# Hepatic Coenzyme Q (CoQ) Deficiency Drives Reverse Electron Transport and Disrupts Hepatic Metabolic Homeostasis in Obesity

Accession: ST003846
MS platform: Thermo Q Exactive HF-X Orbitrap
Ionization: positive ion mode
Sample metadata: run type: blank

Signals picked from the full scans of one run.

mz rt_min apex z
437.194 1.17 3.2e4 -
95.086 1.17 2.3e4 -
758.223 1.17 2.2e4 1
269.209 1.17 2.1e4 -
118.066 1.17 2.0e4 -
294.228 1.19 3.8e4 -
239.128 1.19 2.6e4 -
334.865 1.19 1.1e4 -
700.628 1.21 1.5e4 -
149.060 1.26 3.2e4 -
109.102 1.26 3.0e4 -
234.082 1.26 3.0e4 -
101.116 1.26 1.5e4 -
287.183 1.29 3.7e4 -
221.139 1.29 2.5e4 -
206.118 1.29 1.7e4 -
207.160 1.31 2.9e4 -
160.017 1.31 2.4e4 -
229.141 1.31 1.8e4 -
396.905 1.33 4.1e4 -
170.129 1.33 3.7e4 -
409.184 1.33 3.2e4 -
240.003 1.33 3.2e4 -
292.986 1.33 3.1e4 -
215.950 1.33 3.1e4 -
330.933 1.33 2.8e4 -
157.029 1.33 2.8e4 -
457.960 1.33 2.7e4 -
196.953 1.33 2.5e4 -
154.978 1.33 2.4e4 -
182.975 1.33 2.2e4 -
456.942 1.33 2.1e4 -
183.062 1.33 2.1e4 -
300.024 1.33 2.0e4 -
486.838 1.33 1.9e4 -
520.334 1.33 1.9e4 -
245.100 1.33 1.8e4 -
117.092 1.33 1.7e4 -
322.990 1.35 4.1e4 -
317.981 1.35 4.0e4 -
